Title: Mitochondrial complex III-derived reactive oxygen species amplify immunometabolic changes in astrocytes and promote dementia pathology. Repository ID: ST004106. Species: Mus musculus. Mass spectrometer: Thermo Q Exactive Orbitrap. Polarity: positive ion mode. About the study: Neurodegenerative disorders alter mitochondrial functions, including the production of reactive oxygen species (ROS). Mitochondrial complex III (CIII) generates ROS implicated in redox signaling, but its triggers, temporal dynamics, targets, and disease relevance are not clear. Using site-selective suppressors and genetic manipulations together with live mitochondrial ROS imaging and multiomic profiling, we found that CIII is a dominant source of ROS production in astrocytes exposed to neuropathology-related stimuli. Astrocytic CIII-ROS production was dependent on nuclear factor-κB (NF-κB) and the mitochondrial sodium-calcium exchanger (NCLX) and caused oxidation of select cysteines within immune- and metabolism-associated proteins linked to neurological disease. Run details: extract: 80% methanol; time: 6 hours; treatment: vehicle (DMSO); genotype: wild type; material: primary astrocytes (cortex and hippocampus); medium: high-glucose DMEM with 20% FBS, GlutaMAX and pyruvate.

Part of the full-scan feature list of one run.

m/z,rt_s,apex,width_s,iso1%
162.076,445,5.6e5,12,9
83.060,447,3.3e6,5,-
205.055,448,6.5e5,11,10
328.138,456,1.3e6,14,16
188.070,461,4.7e6,15,12
205.097,462,1.0e7,15,12
133.031,465,3.4e6,13,5
151.061,465,1.3e6,14,2
150.058,466,2.4e7,13,0
83.060,466,3.7e6,21,-
294.154,466,1.6e6,19,14
232.048,466,1.1e6,15,12
204.134,466,1.0e6,15,9
104.053,466,8.9e5,13,4
254.030,466,5.5e5,18,12
141.066,467,5.4e5,11,7
204.123,470,2.9e6,5,9
166.086,470,2.4e6,5,10
114.066,470,7.7e5,5,-
124.087,470,7.1e5,120,-
120.080,470,6.6e5,5,-
199.001,470,6.0e5,6,-
104.107,470,5.2e5,4,-
83.060,472,3.4e6,9,-
104.070,480,8.5e5,64,5
236.037,480,8.1e5,16,12
203.139,480,7.1e5,12,10
83.060,483,3.3e6,24,-
165.051,490,2.5e7,137,-
132.102,490,8.2e6,5,7
167.048,490,3.6e6,166,-
166.086,490,2.3e6,5,9
204.123,490,2.1e6,5,-
150.058,490,1.9e6,5,-
124.024,490,1.1e6,143,-
120.080,490,6.2e5,5,-
72.081,491,1.6e6,5,-
263.085,493,9.2e5,17,-
119.089,497,3.6e6,14,2
241.103,497,2.4e6,16,11
